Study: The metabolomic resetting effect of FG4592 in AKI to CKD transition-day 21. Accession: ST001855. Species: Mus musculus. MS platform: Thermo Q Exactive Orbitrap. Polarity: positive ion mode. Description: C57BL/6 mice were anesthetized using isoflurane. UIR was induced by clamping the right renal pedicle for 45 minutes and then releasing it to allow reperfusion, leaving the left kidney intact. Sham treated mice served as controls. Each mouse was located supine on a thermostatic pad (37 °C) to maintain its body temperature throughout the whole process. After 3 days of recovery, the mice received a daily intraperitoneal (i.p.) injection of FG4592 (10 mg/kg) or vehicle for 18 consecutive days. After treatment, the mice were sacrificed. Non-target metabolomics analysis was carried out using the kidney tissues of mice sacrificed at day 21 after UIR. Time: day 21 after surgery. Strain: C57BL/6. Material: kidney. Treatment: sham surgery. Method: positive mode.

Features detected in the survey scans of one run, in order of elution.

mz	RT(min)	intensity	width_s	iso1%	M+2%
140.1	12.57	5.2e5	6	-	-
132.1	12.57	4.6e5	10	-	-
260.2	12.57	4.5e5	6	-	-
200.0	12.57	4.3e5	90	-	-
814.7	12.57	4.2e5	10	-	-
527.3	12.57	3.9e5	9	-	-
224.0	12.57	3.9e5	8	-	-
283.1	12.57	3.6e5	12	-	-
140.1	12.57	3.1e5	22	-	-
139.1	12.57	2.3e5	6	-	-
112.0	12.57	2.2e5	21	-	-
281.2	12.57	2.1e5	34	-	-
250.2	12.60	2.6e6	6	17	-
583.5	12.60	2.3e6	10	-	-
193.2	12.60	1.1e6	6	-	-
310.3	12.60	1.1e6	6	23	-
158.2	12.60	7.8e5	7	-	-
270.3	12.60	3.2e5	6	-	-
154.0	12.60	2.8e5	12	-	-
211.2	12.62	1.2e6	8	-	-
90.1	12.62	1.2e6	33	-	-
102.1	12.62	9.0e5	6	-	-
229.2	12.62	6.6e5	9	-	-
387.4	12.62	6.1e5	6	-	-
143.0	12.62	4.3e5	25	-	-
153.0	12.62	3.5e5	18	-	-
271.2	12.62	3.0e5	13	-	-
576.5	12.62	2.8e5	24	-	-
339.2	12.65	3.5e6	6	-	-
253.2	12.65	3.1e6	6	22	21
102.1	12.65	2.3e6	8	-	-
101.1	12.65	1.7e6	6	-	-
111.0	12.65	1.6e6	9	13	-
192.1	12.65	1.3e6	4	-	-
329.2	12.65	1.1e6	6	-	-
84.1	12.65	1.0e6	96	-	-
887.4	12.65	9.9e5	6	-	-
175.1	12.65	8.7e5	9	-	-
123.1	12.65	7.8e5	10	-	-
388.3	12.65	7.4e5	9	-	-
159.0	12.65	7.4e5	6	-	-
258.3	12.65	6.9e5	6	-	-
107.1	12.65	5.3e5	17	-	-
100.0	12.65	4.9e5	31	-	-
129.1	12.65	4.7e5	9	-	-
159.1	12.65	4.7e5	4	-	-
128.1	12.65	3.9e5	11	-	-
188.1	12.65	3.7e5	7	-	-
157.1	12.65	3.2e5	7	-	-
127.1	12.65	3.1e5	13	-	-
109.1	12.65	2.5e5	10	-	-
176.1	12.65	2.4e5	18	-	-
405.3	12.67	2.9e6	6	39	-
791.4	12.67	2.4e6	7	54	-
989.4	12.67	1.6e6	6	47	-
653.3	12.67	1.6e6	6	37	-
166.1	12.67	1.4e6	5	15	-
114.1	12.67	1.1e6	7	-	-
339.2	12.67	8.8e5	9	-	-
273.1	12.67	7.3e5	9	-	-
327.2	12.67	5.7e5	6	-	-
91.9	12.67	5.4e5	6	-	-
526.2	12.67	5.3e5	7	-	-
573.4	12.67	4.9e5	6	-	-
285.3	12.67	4.8e5	10	-	-
150.1	12.67	4.7e5	14	-	-
141.1	12.67	4.2e5	7	-	-
511.3	12.67	4.0e5	6	-	-
119.1	12.67	3.8e5	12	-	-
98.1	12.67	3.4e5	28	-	-
273.2	12.67	3.4e5	6	-	-
181.1	12.67	3.3e5	9	-	-
287.1	12.67	3.0e5	6	-	-
277.1	12.67	2.8e5	30	-	-
125.1	12.67	2.7e5	67	-	-
165.1	12.67	2.6e5	12	-	-
170.1	12.67	2.5e5	10	-	-
142.1	12.67	2.1e5	19	-	-
102.1	12.70	2.2e6	4	-	-
296.3	12.70	2.2e6	6	21	-
171.1	12.70	1.8e6	30	-	-
228.3	12.70	1.8e6	4	-	-
223.1	12.70	1.4e6	6	-	-
813.7	12.70	1.2e6	7	47	13
120.1	12.70	1.0e6	23	-	-
274.3	12.70	9.6e5	18	-	-
102.1	12.70	8.8e5	82	-	-
376.3	12.70	6.5e5	5	-	-
338.3	12.70	6.2e5	19	-	-
151.1	12.70	5.8e5	23	-	-
260.2	12.70	5.0e5	6	-	-
132.0	12.70	5.0e5	11	-	-
158.1	12.70	4.9e5	9	-	-
224.1	12.70	4.5e5	16	-	-
356.4	12.70	4.1e5	13	-	-
522.3	12.70	3.6e5	7	-	-
483.4	12.70	3.2e5	10	-	-
221.1	12.70	2.8e5	16	-	-
236.2	12.70	2.2e5	19	-	-
144.1	12.72	1.4e6	30	13	-
302.3	12.72	1.1e6	12	-	-
128.1	12.72	9.1e5	12	-	-
144.1	12.72	7.1e5	33	-	-
242.2	12.72	5.7e5	6	-	-
114.1	12.72	4.8e5	67	-	-
199.1	12.72	4.5e5	13	-	-
195.1	12.72	4.4e5	9	-	-
351.2	12.72	2.3e5	9	-	-
249.1	12.72	2.3e5	17	-	-
278.2	12.75	3.0e6	6	28	-
228.2	12.75	2.1e6	6	-	-
296.2	12.75	2.1e6	4	22	-
295.2	12.75	1.6e6	15	-	-
300.2	12.75	7.8e5	6	-	-
787.7	12.75	4.8e5	8	-	-
184.1	12.75	4.3e5	6	-	-
163.0	12.75	4.1e5	13	-	-
154.1	12.75	2.7e5	36	-	-
110.5	12.75	2.5e5	30	-	-
116.1	12.77	2.2e6	13	-	-
258.3	12.77	1.9e6	6	-	-
181.0	12.77	1.8e6	6	-	-
120.1	12.77	8.5e5	9	-	-
272.3	12.77	6.6e5	9	-	-
141.1	12.77	5.4e5	6	-	-
150.1	12.77	4.6e5	12	-	-
468.3	12.77	4.6e5	12	-	-
332.3	12.77	3.3e5	6	-	-
209.2	12.77	3.1e5	9	-	-
180.1	12.77	2.8e5	16	-	-
160.1	12.77	2.6e5	19	-	-
112.0	12.77	2.1e5	34	-	-
811.4	12.80	3.5e6	6	52	-
665.3	12.80	3.3e6	6	45	-
731.4	12.80	2.5e6	6	-	-
127.1	12.80	2.0e6	6	16	-
101.1	12.80	1.9e6	58	-	-
453.3	12.80	1.9e6	6	40	-
228.2	12.80	1.8e6	10	-	-
109.1	12.80	1.7e6	6	-	-
435.3	12.80	1.7e6	6	-	-
330.3	12.80	1.2e6	8	-	-
407.3	12.80	1.1e6	6	30	-
389.3	12.80	1.1e6	6	-	-
90.5	12.80	7.2e5	24	-	-
324.2	12.80	5.5e5	11	-	-
146.1	12.80	3.0e5	8	-	-
211.1	12.80	2.3e5	85	-	-
102.1	12.82	2.1e6	9	-	-
137.0	12.82	1.7e6	11	-	-
464.3	12.82	1.1e6	10	23	-
523.4	12.82	6.1e5	8	-	-
130.2	12.82	2.9e5	19	-	-
440.3	12.82	2.0e5	21	-	-
326.2	12.85	1.1e6	6	-	-
140.1	12.85	8.1e5	6	-	-
784.6	12.85	6.4e5	16	-	-
506.4	12.85	2.7e5	6	-	-
173.1	12.85	2.2e5	24	-	-
102.1	12.87	2.0e6	6	-	-
292.3	12.87	6.5e5	6	-	-
156.1	12.87	5.6e5	6	-	-
296.6	12.87	4.2e5	9	-	-
100.0	12.87	4.2e5	18	-	-
534.3	12.87	3.7e5	9	-	-
307.1	12.87	2.6e5	10	-	-
522.4	12.90	3.0e6	16	29	-
526.3	12.90	1.5e6	18	-	-
296.1	12.90	1.3e6	13	-	-
330.3	12.90	1.3e6	15	26	-
110.5	12.90	1.0e6	120	-	-
199.2	12.90	6.6e5	78	-	-
141.1	12.90	5.6e5	10	-	-
573.3	12.90	5.5e5	21	-	-
270.3	12.90	5.5e5	4	-	-
111.1	12.90	5.5e5	28	-	-
129.1	12.90	5.3e5	24	-	-
318.7	12.90	4.3e5	10	-	-
225.2	12.90	4.3e5	7	-	-
125.1	12.90	3.1e5	12	-	-
544.3	12.90	2.3e5	18	-	-
182.1	12.90	2.2e5	13	-	-
351.2	12.92	2.3e6	7	24	-
116.1	12.92	2.2e6	16	-	-
286.3	12.92	1.4e6	6	-	-
317.7	12.92	8.2e5	18	-	-
255.2	12.92	8.0e5	4	-	-
306.2	12.92	6.2e5	12	-	-
402.3	12.92	6.0e5	10	-	-
140.1	12.92	4.1e5	6	-	-
193.0	12.92	3.7e5	91	-	-
138.1	12.92	3.5e5	30	-	-
496.3	12.92	3.1e5	13	-	-
258.3	12.95	2.9e6	9	-	-
368.3	12.95	1.8e6	6	-	-
166.1	12.95	1.5e6	19	-	-
113.0	12.95	1.4e6	13	-	-
114.1	12.95	1.2e6	16	-	-
434.4	12.95	1.1e6	4	-	-
183.0	12.95	9.1e5	6	-	-
